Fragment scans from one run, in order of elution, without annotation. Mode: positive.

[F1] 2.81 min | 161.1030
131.0549 (100)
121.0710 (81)
91.0578 (60)
77.0412 (45)
145.0682 (43)
127.0601 (41)
103.0587 (40)
116.0620 (39)
128.0658 (34)
115.0576 (24)
105.0774 (21)
146.0807 (19)
117.0765 (11)
93.0761 (11)
122.0745 (9)
92.0604 (8)
79.0549 (7)
104.0659 (7)
102.0513 (7)
144.1268 (6)
123.0811 (5)
94.0783 (4)
107.0579 (4)
126.0506 (4)
132.0984 (4)
129.0699 (4)
118.0826 (4)
144.0552 (4)

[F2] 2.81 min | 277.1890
133.9174 (100)
179.1121 (73)
132.9088 (52)
149.9121 (40)
150.9211 (32)
235.1766 (28)
167.9252 (25)
219.1459 (16)
151.9256 (14)
168.9317 (9)
163.0766 (9)
201.0517 (6)
91.0591 (6)
107.0613 (6)
218.9203 (6)
131.0887 (5)
236.1795 (5)
134.9191 (5)
198.9382 (5)
107.0857 (5)
119.0855 (5)
105.0745 (5)
134.1566 (4)
147.0508 (4)
195.9194 (4)
152.9239 (4)
216.9491 (4)
180.1138 (4)

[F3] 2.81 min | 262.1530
246.1203 (100)
262.1527 (29)
247.1303 (23)
186.1000 (14)
203.1367 (12)
146.1042 (11)
232.1035 (10)
133.9200 (8)
188.1134 (6)
202.1284 (6)
187.1071 (6)
143.0913 (4)
247.1524 (4)
146.0651 (3)
147.0780 (3)
145.0718 (3)
248.1419 (3)
168.9369 (3)
234.1134 (3)
91.0565 (3)
172.0807 (3)
103.0682 (3)
173.0950 (2)
205.1224 (2)
228.1110 (2)
119.0920 (2)
154.8943 (2)
143.1688 (2)

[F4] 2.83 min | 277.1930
133.9172 (100)
149.9121 (84)
132.9087 (79)
150.9189 (71)
179.1145 (44)
151.9290 (36)
167.9235 (35)
235.1746 (21)
135.9130 (18)
180.1154 (16)
168.9316 (15)
235.1919 (12)
201.0577 (12)
169.9304 (11)
95.0115 (11)
220.0960 (10)
173.0632 (9)
134.9157 (9)
151.9105 (8)
198.9413 (6)
91.0628 (6)
197.9118 (6)
159.0895 (6)
195.9400 (6)
120.0864 (5)
159.1215 (5)
168.9171 (4)
95.0519 (4)

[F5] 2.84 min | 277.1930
132.9102 (100)
133.9160 (93)
149.9142 (65)
167.9240 (45)
150.9190 (40)
151.9295 (16)
168.9325 (15)
179.1147 (15)
235.1756 (14)
195.9171 (11)
129.0762 (10)
153.0778 (10)
201.0399 (9)
134.9233 (8)
120.0866 (7)
198.9379 (7)
173.0589 (7)
218.1562 (7)
155.1230 (7)
200.9112 (6)
177.9117 (6)
91.0572 (5)
173.1426 (5)
217.1632 (5)
235.1910 (5)
124.0586 (4)
194.0526 (4)
163.0856 (4)

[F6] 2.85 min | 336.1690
157.0919 (100)
172.1188 (69)
170.1033 (43)
123.0480 (38)
119.0554 (37)
95.0532 (20)
171.1068 (15)
158.1015 (15)
91.0571 (14)
147.0519 (12)
145.1042 (12)
156.0800 (10)
184.1214 (10)
168.0849 (9)
228.1102 (9)
167.0792 (9)
258.9029 (9)
192.9785 (8)
187.1073 (8)
276.9081 (8)
117.0733 (8)
260.9133 (8)
107.0543 (7)
173.1193 (7)
276.8948 (6)
121.0654 (5)
150.0545 (5)
258.8835 (5)

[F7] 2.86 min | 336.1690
157.0950 (100)
172.1158 (98)
119.0549 (60)
123.0495 (58)
170.1006 (55)
95.0532 (50)
107.0518 (42)
184.1221 (39)
171.1124 (37)
156.0859 (32)
276.9078 (31)
91.0600 (19)
228.1122 (19)
147.0518 (18)
155.0923 (12)
158.1004 (12)
182.1068 (12)
258.9029 (12)
96.0487 (10)
117.0678 (9)
187.1061 (9)
197.0893 (9)
186.0990 (9)
77.0441 (8)
290.1538 (7)
118.0720 (7)
278.9005 (7)
185.1179 (6)

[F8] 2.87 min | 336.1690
157.0924 (100)
170.1030 (74)
172.1192 (71)
123.0501 (59)
119.0528 (49)
276.9098 (39)
95.0537 (37)
171.1060 (31)
107.0527 (20)
185.1270 (15)
158.0972 (14)
184.1177 (13)
279.9618 (13)
91.0533 (12)
246.0964 (12)
129.0695 (11)
169.0939 (11)
156.0797 (11)
115.0599 (10)
153.0791 (9)
171.1205 (9)
209.8874 (8)
283.1901 (8)
128.0616 (8)
143.0885 (8)
165.0600 (7)
198.0997 (7)
274.1265 (7)

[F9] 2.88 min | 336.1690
172.1185 (100)
157.0947 (80)
123.0488 (46)
171.1088 (43)
107.0512 (34)
170.1007 (33)
95.0589 (27)
147.0490 (26)
91.0605 (25)
173.1261 (23)
258.9048 (19)
184.1155 (18)
156.0830 (17)
200.1125 (16)
77.0432 (16)
276.9057 (14)
277.9109 (12)
103.0580 (11)
124.0535 (8)
212.8649 (8)
108.0550 (8)
95.0706 (8)
213.8936 (8)
93.0718 (7)
129.0746 (7)
131.0871 (7)
168.0889 (7)
133.0969 (7)

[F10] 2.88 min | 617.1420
237.0809 (100)
386.1029 (36)
341.0758 (29)
149.0268 (28)
215.0391 (28)
385.0963 (23)
527.7365 (19)
119.0856 (16)
171.0512 (15)
169.1028 (13)
238.0915 (13)
150.0319 (12)
193.0648 (12)
543.7428 (10)
375.1689 (10)
246.1325 (10)
300.1904 (9)
130.0717 (8)
360.1933 (8)
171.0418 (8)
428.0546 (8)
529.7662 (8)
317.1148 (7)
428.7641 (7)
198.1587 (7)
474.2971 (7)
545.7714 (7)
160.1165 (6)

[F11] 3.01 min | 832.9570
832.9581 (100)
762.9123 (46)
818.9627 (36)
819.4603 (24)
810.9685 (21)
823.9496 (20)
819.9516 (17)
824.4587 (17)
769.9186 (16)
680.8852 (16)
641.3298 (13)
763.4242 (11)
631.3664 (11)
769.4230 (11)
820.4571 (11)
753.9147 (11)
754.4197 (11)
694.8981 (10)
727.3581 (10)
141.1030 (9)
824.9426 (9)
553.2902 (9)
535.3610 (9)
753.5274 (9)
695.3804 (8)
776.4239 (8)
622.3500 (7)
748.4175 (7)

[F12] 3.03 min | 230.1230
184.1181 (100)
128.0678 (90)
170.1030 (71)
168.0856 (61)
169.0950 (59)
171.1047 (43)
91.0587 (42)
141.0744 (36)
153.0734 (31)
142.0840 (24)
155.0903 (22)
143.0693 (20)
127.0641 (20)
156.0832 (19)
115.0600 (17)
106.0704 (17)
129.0747 (17)
167.0734 (16)
166.0712 (15)
186.1177 (15)
167.0939 (13)
182.1008 (13)
145.0999 (12)
156.0947 (11)
108.0873 (9)
170.1794 (9)
184.1796 (9)
148.0986 (9)

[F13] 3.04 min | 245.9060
149.9136 (100)
132.9092 (80)
150.9217 (62)
167.9211 (52)
124.0942 (43)
191.0068 (23)
91.0540 (22)
120.0830 (20)
165.9359 (20)
67.0355 (19)
207.0296 (17)
107.0655 (15)
142.0705 (15)
206.0694 (15)
130.0785 (12)
204.0971 (12)
130.9182 (11)
131.0887 (11)
150.0911 (11)
192.0005 (11)
217.0870 (11)
147.9135 (11)
163.1180 (11)
83.0640 (10)
112.0813 (10)
189.9550 (10)
205.1666 (10)
115.0554 (10)

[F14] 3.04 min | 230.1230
170.1016 (100)
184.1201 (80)
128.0676 (62)
168.0864 (43)
185.1182 (28)
129.0744 (26)
171.1090 (19)
154.0695 (18)
169.0955 (17)
141.0742 (14)
142.0851 (14)
155.0883 (14)
115.0585 (12)
188.0774 (7)
116.0565 (7)
102.0511 (6)
81.0753 (6)
127.0596 (6)
218.1109 (5)
156.1307 (4)
182.1001 (4)
143.0886 (4)
210.0954 (4)
96.9604 (4)
80.9482 (3)
91.0629 (3)
90.0503 (3)
126.0486 (3)

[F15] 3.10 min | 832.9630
832.9594 (100)
819.4674 (33)
762.4261 (24)
818.9628 (17)
694.8840 (17)
589.7580 (16)
824.9516 (16)
454.2208 (13)
810.9570 (13)
762.9279 (12)
639.8692 (12)
639.3475 (10)
672.3748 (10)
121.0688 (10)
824.4561 (9)
656.3194 (8)
811.4457 (8)
768.4109 (7)
655.3370 (7)
527.2959 (7)
680.8990 (6)
821.5061 (6)
819.9693 (6)
712.8601 (6)
567.3140 (6)
671.8787 (5)
701.8969 (5)
706.4095 (5)

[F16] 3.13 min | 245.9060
103.0592 (100)
131.0503 (62)
77.0426 (60)
149.9124 (41)
124.0882 (33)
116.0547 (28)
144.0489 (28)
167.9197 (19)
132.9170 (12)
158.0636 (8)
138.0952 (8)
117.0578 (6)
214.1370 (6)
147.9131 (6)
156.9789 (6)
191.0867 (6)
104.0699 (5)
109.0491 (5)
138.9701 (5)
140.9107 (5)
168.9298 (5)
175.9251 (5)
136.1079 (5)
115.0602 (5)
148.1000 (5)
158.0968 (5)
204.1018 (5)
120.9609 (5)

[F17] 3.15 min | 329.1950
184.1185 (100)
209.8788 (21)
211.8806 (15)
210.8808 (15)
185.1234 (14)
227.8875 (12)
228.8914 (11)
170.0962 (10)
128.0680 (10)
106.0705 (9)
168.0853 (8)
229.8978 (7)
137.0769 (6)
246.9016 (6)
169.0923 (6)
245.9090 (6)
278.8936 (5)
166.0772 (4)
155.0871 (4)
182.0994 (4)
211.0863 (4)
103.0578 (4)
229.8802 (4)
167.0814 (3)
91.0626 (3)
112.0434 (3)
156.0855 (3)
192.8792 (3)

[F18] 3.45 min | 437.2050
437.2043 (100)
166.1285 (28)
218.2003 (13)
152.1108 (10)
110.0672 (10)
176.1511 (9)
207.0992 (9)
250.2333 (9)
100.0807 (9)
303.1222 (9)
228.1755 (7)
147.1145 (7)
190.1693 (6)
133.1104 (6)
167.1351 (6)
211.1150 (6)
149.1164 (5)
128.0758 (5)
161.1270 (4)
207.0737 (4)
110.1016 (4)
136.0816 (4)
229.0947 (4)
268.2710 (4)
276.1455 (4)
295.0863 (4)
306.2229 (4)
105.0731 (3)

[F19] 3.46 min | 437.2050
437.2039 (100)
166.1292 (54)
184.1200 (31)
290.8567 (14)
304.1261 (14)
162.1303 (11)
110.0769 (10)
152.1123 (10)
361.2194 (10)
91.0559 (9)
261.0743 (9)
251.2242 (8)
167.1292 (8)
139.1157 (7)
86.1027 (7)
155.0782 (7)
305.3013 (7)
318.1109 (7)
253.1159 (7)
342.8947 (7)
108.0846 (6)
169.0644 (6)
239.9952 (6)
321.8271 (6)
378.8400 (6)
110.0643 (6)
250.2213 (6)
325.2207 (6)

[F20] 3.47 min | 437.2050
437.2087 (100)
166.1263 (22)
303.1338 (19)
391.1474 (17)
162.1360 (12)
232.2186 (10)
152.1201 (10)
96.0476 (10)
106.0730 (8)
138.1228 (8)
167.0601 (8)
165.1388 (7)
273.1517 (7)
229.0906 (6)
350.3430 (6)
97.0700 (6)
110.0651 (6)
166.1576 (6)
352.8225 (5)
359.8220 (5)
70.0711 (5)
175.1055 (5)
184.1170 (5)
192.0283 (5)
218.1983 (5)
245.1599 (5)
270.2580 (5)
306.1758 (5)

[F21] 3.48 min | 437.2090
437.2050 (100)
166.1337 (10)
182.0907 (7)
268.0303 (6)
150.1298 (5)
303.1299 (5)
167.1295 (4)
398.9224 (4)
250.1540 (4)
218.1912 (3)
158.9511 (3)
181.0948 (3)
184.1169 (3)
230.2461 (3)
109.0773 (3)
274.1357 (3)
304.1191 (3)
420.8026 (3)
423.1905 (3)
297.2026 (2)
366.3170 (2)
318.1959 (2)
389.1767 (2)
125.1120 (2)
61.9973 (2)
165.1520 (2)
188.1134 (2)
234.8896 (2)

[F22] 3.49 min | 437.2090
437.2076 (100)
166.1266 (26)
303.1320 (14)
253.0749 (7)
303.1634 (4)
70.0665 (4)
55.0580 (3)
184.1212 (3)
122.0614 (3)
103.0584 (2)
311.8461 (2)
133.1102 (2)
136.0849 (2)
331.2833 (2)
259.1132 (2)
305.1363 (2)
118.0919 (2)
119.0930 (2)
128.0573 (2)
237.1272 (2)
255.8334 (2)
304.1325 (2)
328.8007 (2)
232.1750 (2)
340.8348 (2)
114.0969 (2)
176.1457 (2)
184.0804 (2)

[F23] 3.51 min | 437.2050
437.2057 (100)
303.1213 (17)
237.2069 (8)
247.1117 (4)
124.0786 (3)
169.1776 (3)
171.0501 (3)
164.1468 (3)
137.1267 (3)
354.7643 (3)
184.1154 (2)
182.0694 (2)
226.1591 (2)
122.0697 (2)
175.1171 (2)
218.1983 (2)
354.8210 (2)
434.2748 (2)
173.1382 (2)
260.2029 (2)
265.1234 (2)
296.1500 (2)
312.8557 (2)
340.3448 (2)
72.9962 (2)
236.2053 (2)
361.1458 (2)
390.1806 (2)

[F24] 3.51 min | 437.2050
437.2028 (100)
303.1238 (12)
219.1971 (5)
141.0719 (4)
360.2110 (3)
407.2071 (3)
259.0948 (3)
213.1083 (3)
366.3132 (3)
294.1699 (3)
286.9154 (3)
233.7569 (2)
79.0594 (2)
129.0599 (2)
138.0776 (2)
138.1022 (2)
183.1057 (2)
124.0016 (2)
217.1383 (2)
85.0976 (2)
86.1011 (2)
197.0782 (2)
100.1127 (2)
152.0748 (2)
162.1309 (2)
234.1891 (2)
166.1368 (2)
297.2047 (2)

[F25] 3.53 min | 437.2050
437.2070 (100)
303.1282 (21)
218.1931 (11)
166.1252 (10)
276.0500 (3)
307.0597 (2)
192.0063 (2)
128.0632 (2)
300.9605 (2)
182.1675 (2)
290.9781 (2)
244.2340 (2)
301.1068 (2)
121.1079 (2)
148.0225 (2)
172.0856 (2)
175.1257 (2)
137.1384 (2)
307.1098 (2)
120.0678 (1)
133.1044 (1)
184.1211 (1)
304.1206 (1)
311.1144 (1)
125.0782 (1)
231.1092 (1)
251.1506 (1)
263.1442 (1)

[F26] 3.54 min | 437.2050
437.2050 (100)
303.1286 (12)
166.1273 (11)
183.1558 (5)
151.1159 (4)
320.7300 (4)
208.1105 (4)
206.1535 (3)
318.3013 (3)
186.1577 (3)
86.1037 (3)
326.1867 (2)
191.1544 (2)
218.1996 (2)
346.1904 (2)
130.0764 (2)
261.2119 (2)
169.0569 (2)
207.1942 (2)
218.9666 (2)
235.1327 (2)
303.9687 (2)
112.9757 (2)
164.1486 (2)
286.1115 (2)
173.9640 (2)
269.1134 (2)
140.1047 (2)

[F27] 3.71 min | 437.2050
437.2051 (100)
303.1241 (14)
349.3504 (6)
252.2396 (5)
312.9584 (5)
154.1750 (5)
176.1425 (5)
152.1092 (3)
209.0036 (3)
304.1313 (3)
221.1086 (2)
263.2255 (2)
148.0818 (2)
378.8502 (2)
123.1056 (2)
143.0395 (2)
247.1228 (2)
296.3130 (2)
337.2283 (2)
206.0896 (2)
255.8849 (2)
263.2662 (2)
168.0740 (2)
172.1191 (2)
219.1968 (2)
264.2223 (2)
131.0763 (2)
173.1438 (2)

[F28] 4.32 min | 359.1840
172.1193 (100)
146.0663 (97)
118.0699 (85)
144.0843 (65)
157.0938 (59)
184.1173 (58)
130.0695 (42)
156.0867 (20)
143.0780 (19)
173.1218 (14)
142.0725 (13)
147.0707 (12)
170.0667 (10)
199.0863 (10)
185.1180 (9)
145.0891 (8)
155.0914 (8)
115.0552 (8)
117.0681 (6)
128.0662 (6)
188.0753 (6)
119.0765 (6)
141.0747 (5)
181.0934 (5)
127.0630 (5)
171.1102 (5)
128.0490 (5)
158.1001 (5)

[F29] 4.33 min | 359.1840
146.0665 (100)
172.1182 (96)
118.0698 (95)
184.1180 (62)
157.0939 (57)
144.0872 (38)
130.0691 (36)
91.0571 (26)
156.0858 (16)
173.1218 (13)
115.0591 (13)
143.0775 (11)
147.0655 (11)
188.0778 (11)
119.0739 (9)
170.0629 (8)
155.0901 (7)
142.0707 (7)
185.1177 (7)
92.0585 (5)
131.0738 (5)
158.0957 (4)
117.0726 (4)
169.0966 (4)
145.0971 (4)
177.8009 (3)
197.0934 (3)
127.0563 (3)

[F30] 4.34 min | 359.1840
172.1183 (100)
146.0659 (78)
118.0706 (62)
184.1187 (60)
157.0948 (47)
130.0704 (25)
144.0848 (24)
156.0856 (24)
117.0693 (14)
115.0593 (13)
188.0762 (13)
143.0799 (11)
170.0667 (11)
155.0882 (8)
171.1072 (7)
173.1224 (7)
158.1001 (6)
142.0702 (6)
116.0625 (6)
147.0675 (5)
119.0756 (5)
170.1024 (5)
185.1206 (5)
142.0827 (4)
230.1260 (4)
136.8258 (3)
145.0818 (3)
127.0584 (3)

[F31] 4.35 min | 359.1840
146.0655 (100)
172.1185 (96)
118.0702 (92)
157.0947 (62)
184.1179 (44)
144.0852 (41)
130.0695 (40)
91.0588 (17)
156.0868 (15)
188.0793 (13)
143.0797 (13)
170.0665 (12)
185.1215 (11)
142.0717 (11)
173.1226 (11)
115.0580 (9)
119.0744 (8)
145.0895 (6)
147.0674 (6)
131.0734 (6)
169.0916 (6)
230.1265 (5)
155.0924 (5)
117.0608 (5)
189.0842 (4)
158.0960 (4)
117.0763 (4)
183.1118 (4)

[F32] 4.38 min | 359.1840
118.0702 (100)
146.0655 (98)
172.1183 (81)
157.0949 (46)
184.1187 (45)
144.0864 (29)
130.0688 (22)
91.0576 (18)
143.0792 (16)
142.0719 (15)
173.1216 (15)
170.0658 (14)
156.0856 (14)
117.0719 (14)
115.0597 (13)
188.0815 (13)
119.0745 (7)
185.1230 (6)
147.0706 (6)
186.1308 (5)
158.0998 (4)
145.0900 (4)
170.1052 (4)
154.0824 (4)
155.0929 (4)
92.0575 (4)
128.0641 (4)
172.2007 (4)

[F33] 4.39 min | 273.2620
230.2544 (100)
212.2452 (43)
231.2602 (15)
150.9177 (6)
85.1066 (6)
62.0612 (5)
147.9204 (5)
131.9220 (4)
148.9245 (4)
87.0595 (4)
213.2453 (4)
255.2450 (3)
57.0744 (3)
270.8629 (3)
132.9357 (3)
144.0808 (3)
91.0604 (3)
197.0855 (3)
114.0785 (2)
204.0874 (2)
148.0901 (2)

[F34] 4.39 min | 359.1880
172.1178 (100)
118.0696 (90)
146.0664 (73)
157.0942 (47)
184.1182 (42)
130.0707 (41)
144.0872 (28)
188.0763 (27)
91.0596 (19)
156.0871 (16)
143.0770 (12)
173.1209 (11)
158.0956 (9)
155.0908 (9)
147.0699 (8)
115.0592 (7)
153.0765 (7)
171.1092 (7)
230.1243 (6)
155.0706 (6)
170.0681 (5)
170.0966 (5)
117.0769 (4)
131.0784 (4)
117.0633 (4)
143.1156 (4)
104.0533 (4)
190.0750 (3)

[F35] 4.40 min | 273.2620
230.2570 (100)
212.2449 (49)
255.2529 (28)
231.2604 (26)
87.0610 (9)
131.9209 (9)
71.0895 (5)
182.0933 (5)
198.9370 (5)
174.0552 (4)
201.9123 (3)
150.9277 (3)
187.9125 (3)
84.0877 (3)
130.9113 (3)
132.9605 (3)
134.9001 (2)
85.1070 (2)
88.0461 (2)
175.0685 (2)
132.9078 (2)
216.9585 (2)
232.2736 (2)
90.0564 (2)
146.9227 (2)
137.0966 (2)
144.0841 (2)
149.9320 (2)

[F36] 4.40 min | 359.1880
172.1186 (100)
118.0690 (96)
184.1182 (93)
146.0673 (83)
157.0964 (53)
130.0707 (50)
144.0843 (33)
131.0721 (22)
173.1193 (19)
185.1212 (17)
91.0590 (16)
115.0579 (13)
155.0878 (11)
170.1071 (10)
143.0809 (9)
158.0937 (9)
170.0666 (8)
117.0701 (7)
144.0610 (7)
103.0568 (7)
188.0728 (6)
168.0911 (6)
142.0744 (5)
154.0686 (5)
197.0867 (5)
108.0709 (4)
127.0676 (4)
230.1008 (4)

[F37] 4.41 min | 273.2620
230.2561 (100)
212.2459 (22)
255.2494 (12)
189.0814 (7)
130.9158 (5)
231.2632 (5)
165.9242 (5)
186.2273 (4)
198.9342 (4)
87.0560 (3)
175.9082 (3)
214.2426 (3)
62.0623 (3)
256.2472 (3)
163.1373 (3)
170.9208 (3)
193.8702 (3)
161.1318 (2)
223.1910 (2)
57.0715 (2)
85.1036 (2)
95.0635 (2)
150.9214 (2)
168.0861 (2)
150.9329 (2)
231.2736 (2)
266.3023 (2)
152.0083 (2)

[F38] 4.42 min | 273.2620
230.2563 (100)
212.2481 (28)
147.9145 (16)
212.0996 (16)
255.2498 (15)
71.0889 (11)
149.9314 (10)
150.9269 (7)
231.2543 (7)
123.1045 (6)
87.0579 (5)
213.2482 (5)
120.9537 (4)
141.0753 (4)
53.9409 (4)
86.1027 (4)
133.0562 (4)
152.9111 (4)
213.2612 (4)
130.9107 (4)
225.8744 (4)
93.0458 (3)
131.9262 (3)
232.2642 (3)
87.0649 (3)
198.9332 (3)
58.0700 (3)
95.0894 (3)

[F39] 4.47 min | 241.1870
200.2093 (100)
88.0808 (27)
102.0975 (20)
156.1852 (16)
74.0654 (14)
116.1104 (13)
130.1281 (12)
144.9059 (10)
86.0662 (9)
201.2123 (8)
168.0727 (7)
158.0895 (6)
124.1135 (6)
158.9762 (6)
142.0779 (5)
151.9270 (5)
85.1045 (5)
169.0870 (5)
115.1012 (5)
130.0738 (5)
197.0841 (5)
228.0939 (5)
72.0867 (5)
105.0772 (5)
84.0847 (4)
89.0861 (4)
103.1040 (4)
116.0701 (4)

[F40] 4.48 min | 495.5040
495.5021 (100)
266.2558 (10)
212.2437 (4)
284.2690 (3)
140.1070 (3)
112.0803 (2)
114.0929 (1)
215.1900 (1)
268.2757 (1)
124.0827 (1)
122.1050 (1)
248.2382 (1)
250.2614 (1)
285.2707 (1)
108.0841 (1)
95.0904 (1)
220.2057 (1)
126.0957 (1)
241.1817 (1)
82.0722 (1)
184.0784 (1)
236.2533 (1)
264.2379 (1)

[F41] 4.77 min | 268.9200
167.0711 (100)
167.1136 (16)
198.9372 (12)
257.1318 (9)
187.8341 (8)
140.0487 (7)
182.9312 (7)
124.1063 (7)
137.1347 (6)
185.8584 (6)
253.0935 (6)
140.0587 (5)
148.0991 (5)
180.9343 (5)

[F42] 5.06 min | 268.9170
156.0853 (100)
183.1156 (36)
170.0989 (32)
158.0972 (23)
129.0781 (19)
94.0626 (16)
142.0717 (16)
198.9341 (15)
148.9260 (13)
192.9128 (12)
98.9886 (11)
131.0850 (11)
143.0785 (11)
155.0964 (11)
160.0915 (11)
155.0674 (11)
143.0685 (10)
81.0751 (10)
102.0592 (10)
157.1007 (10)
111.0750 (9)
182.0993 (9)
119.0914 (9)
224.1668 (9)
103.0570 (8)
144.0917 (8)
106.0681 (8)
107.0634 (8)

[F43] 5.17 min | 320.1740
170.1039 (100)
171.1093 (76)
103.0586 (25)
156.0858 (25)
184.1184 (24)
172.1158 (22)
157.0957 (21)
182.1058 (15)
228.1102 (15)
91.0590 (14)
168.0860 (11)
183.1115 (10)
79.0577 (8)
170.0806 (7)
129.0740 (6)
128.0668 (6)
259.1441 (6)
274.1679 (6)
143.0890 (5)
320.1781 (5)
77.0403 (5)
167.0802 (5)
105.0725 (4)
251.9034 (4)
185.1232 (4)
115.0628 (3)
107.0508 (3)
127.0609 (3)

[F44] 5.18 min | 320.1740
170.1024 (100)
171.1102 (69)
172.1172 (23)
156.0873 (22)
103.0601 (22)
157.0950 (22)
91.0576 (18)
184.1192 (15)
168.0874 (9)
228.1126 (9)
182.1005 (8)
183.1113 (8)
79.0586 (6)
155.0906 (6)
258.1318 (6)
274.1674 (5)
128.0682 (5)
173.1185 (5)
181.0917 (5)
107.0535 (5)
167.0807 (5)
77.0445 (4)
131.0530 (4)
105.0765 (4)
185.1240 (3)
259.1407 (3)
129.0755 (3)
320.1706 (3)

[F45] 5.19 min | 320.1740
170.1030 (100)
171.1102 (77)
156.0864 (25)
172.1179 (22)
103.0590 (20)
157.0945 (19)
184.1190 (17)
91.0589 (14)
228.1082 (9)
182.1019 (7)
169.0938 (7)
107.0537 (6)
183.1087 (6)
168.0852 (6)
129.0738 (5)
274.1682 (4)
77.0417 (4)
79.0580 (4)
259.1435 (3)
320.1754 (3)
105.0724 (3)
128.0673 (3)
258.1415 (3)
131.0533 (2)
92.0593 (2)

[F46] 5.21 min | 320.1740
170.1023 (100)
171.1094 (65)
156.0855 (22)
172.1165 (20)
184.1174 (20)
157.0936 (16)
228.1096 (10)
182.1018 (8)
183.1090 (6)
274.1689 (5)
168.0863 (5)
259.1451 (5)
320.1739 (5)
128.0673 (3)
155.0907 (3)
167.0774 (3)
185.1221 (3)
169.0939 (2)
103.0579 (2)
229.1102 (2)
129.0747 (2)
258.1341 (2)

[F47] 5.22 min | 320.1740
170.1030 (100)
171.1096 (80)
156.0870 (23)
172.1167 (22)
103.0586 (20)
184.1192 (19)
91.0590 (17)
157.0948 (14)
228.1102 (8)
182.1028 (8)
79.0579 (5)
107.0548 (5)
168.0869 (5)
105.0735 (5)
274.1685 (4)
320.1721 (4)
183.1109 (4)
155.0868 (4)
169.0919 (3)
128.0666 (3)
129.0744 (3)
259.1429 (3)
167.0807 (3)
77.0417 (3)
258.1370 (3)
210.1021 (3)
131.0539 (2)
229.1113 (2)

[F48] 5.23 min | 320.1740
170.1024 (100)
171.1096 (71)
156.0870 (23)
184.1169 (21)
157.0931 (19)
172.1163 (18)
228.1112 (9)
182.1032 (6)
274.1649 (5)
128.0688 (5)
168.0875 (5)
169.0925 (5)
129.0746 (4)
183.1095 (4)
259.1439 (4)
258.1362 (4)
320.1729 (3)
214.0943 (2)
185.1222 (2)
103.0594 (2)
196.0816 (2)

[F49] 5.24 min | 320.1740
170.1030 (100)
171.1100 (70)
156.0869 (23)
103.0599 (21)
172.1161 (19)
91.0592 (16)
157.0934 (16)
184.1186 (16)
274.1669 (7)
228.1090 (7)
168.0856 (6)
182.1033 (6)
183.1103 (5)
77.0431 (4)
79.0584 (4)
128.0676 (4)
107.0539 (4)
320.1749 (4)
155.0882 (4)
169.0945 (4)
259.1440 (4)
258.1378 (4)
185.1213 (3)
158.0991 (3)
104.0613 (3)
229.1130 (2)
141.0764 (2)
167.0825 (2)

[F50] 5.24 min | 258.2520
72.0483 (100)
230.2562 (57)
240.2374 (32)
85.1054 (21)
71.0882 (17)
231.2658 (16)
213.2588 (11)
107.0611 (9)
241.2401 (9)
146.0677 (9)
212.2499 (9)
229.1017 (9)
200.9380 (7)
57.0747 (7)
72.0884 (6)
198.9386 (6)
114.9649 (6)
198.9496 (5)
91.0561 (5)
132.0854 (5)
241.2692 (5)
242.0975 (5)
128.1090 (5)
156.9635 (5)
178.0099 (5)
182.9199 (5)
62.0633 (5)
73.0514 (5)

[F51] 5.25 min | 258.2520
230.2564 (100)
212.2478 (42)
240.2388 (26)
233.2859 (20)
200.9363 (13)
138.9589 (10)
198.9476 (10)
180.1352 (9)
231.2595 (8)
118.9258 (5)
120.9614 (5)
232.2529 (5)
181.9224 (5)
183.9191 (5)
216.1571 (4)
180.9388 (4)
107.0681 (4)
244.1228 (4)
174.0899 (4)
204.0831 (4)
228.1037 (4)
258.2488 (4)
240.2606 (4)
136.0788 (3)
